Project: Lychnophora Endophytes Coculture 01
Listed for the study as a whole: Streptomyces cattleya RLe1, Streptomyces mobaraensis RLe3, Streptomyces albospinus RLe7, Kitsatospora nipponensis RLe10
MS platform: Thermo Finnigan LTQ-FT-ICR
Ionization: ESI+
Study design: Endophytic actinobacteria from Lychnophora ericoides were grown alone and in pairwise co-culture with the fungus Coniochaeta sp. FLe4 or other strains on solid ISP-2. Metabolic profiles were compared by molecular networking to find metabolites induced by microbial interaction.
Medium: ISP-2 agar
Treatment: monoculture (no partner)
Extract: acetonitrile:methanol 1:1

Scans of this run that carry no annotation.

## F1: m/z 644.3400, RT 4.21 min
m/z,Intensity %
461.2786,4
543.3419,4
602.8918,3
610.3174,100
611.3281,35
612.3223,52
613.2982,18
624.2715,10
625.2834,10
626.3369,15
627.3052,6

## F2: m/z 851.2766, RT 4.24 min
m/z,Intensity %
365.1702,4
509.1963,34
510.2006,9
527.1994,37
528.1526,7
623.2314,9
624.2684,5
671.2158,32
672.2013,9
689.1542,49
690.2312,14
691.2130,6
761.1128,6
791.2252,100
792.2238,31
793.2499,9
833.2716,13
834.3107,5

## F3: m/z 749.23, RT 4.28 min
m/z,Intensity %
487.1639,24
498.2430,26
507.3964,26
509.3258,83
527.1768,29
578.4253,21
579.2533,35
588.0688,34
588.9932,29
636.0961,20
649.1138,23
657.2212,25
658.2097,40
659.0313,38
660.1150,27
669.1177,43
689.2073,21
703.2469,22
704.2098,24
705.2367,23
714.3945,19
723.2131,28
728.4854,38
729.2993,62
730.3806,59
731.3643,100
732.3102,57
733.2382,71

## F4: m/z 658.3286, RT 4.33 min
m/z,Intensity %
626.3036,100
627.2996,32
628.3140,36
629.3073,11
640.2786,7
641.3173,4
642.3098,3

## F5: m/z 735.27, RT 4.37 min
m/z,Intensity %
491.1794,12
492.2276,3
509.1735,100
510.1803,23
511.1842,6
621.2358,4
623.2687,6
715.2369,21
716.2489,10
717.2654,15
718.2745,6
719.2543,5

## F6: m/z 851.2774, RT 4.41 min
m/z,Intensity %
347.1841,3
365.2335,3
509.2064,39
510.2149,10
511.2558,3
527.2122,36
528.2091,8
623.1935,10
624.2721,4
671.2072,35
672.2617,10
689.2112,49
690.2167,15
691.2683,8
737.2358,3
761.4039,3
791.2227,100
792.2181,32
793.2458,10
833.2378,13
834.2979,6
835.2385,3

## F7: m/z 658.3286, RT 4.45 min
m/z,Intensity %
477.2560,3
625.2744,19
626.3124,100
627.2992,34
628.3171,38
640.2661,7
641.2896,4
642.3673,4

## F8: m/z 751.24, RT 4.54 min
m/z,Intensity %
409.1555,81
507.2585,20
509.1809,100
510.3051,20
525.1898,17
527.1570,43
579.1788,33
579.8889,19
585.0182,30
587.2833,14
588.3978,31
589.3362,18
623.2571,36
637.1656,14
644.5787,16
659.7917,66
660.8928,39
669.1016,43
669.9205,24
677.4171,23
690.1476,14
705.0841,34
730.4524,26
731.3275,43
732.3290,39
733.2594,64
734.2441,36
735.2019,33

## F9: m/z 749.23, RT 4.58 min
m/z,Intensity %
487.0174,27
491.1712,21
498.4640,21
509.1814,100
525.1592,21
527.1954,23
579.2996,31
588.4019,48
633.1882,26
634.3096,22
635.1960,23
648.7242,21
657.2898,43
658.3594,44
659.1816,24
660.0212,25
669.3722,52
689.2650,36
702.5203,25
704.2814,30
705.3010,23
714.2269,25
728.4885,33
729.3042,54
730.3120,67
731.2595,82
732.2675,64
733.2644,85

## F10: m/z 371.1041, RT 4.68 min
m/z,Intensity %
281.2138,13
355.0553,100
356.0569,39
357.0242,12

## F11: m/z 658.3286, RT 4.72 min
m/z,Intensity %
477.2275,4
625.3439,19
626.3081,100
627.2844,33
628.2711,35
640.3157,6
641.3068,4
642.3167,3

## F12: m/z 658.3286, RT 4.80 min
m/z,Intensity %
626.3058,100
627.3046,34
628.3153,40
629.3282,12
640.2916,7
641.2976,4
642.3159,4
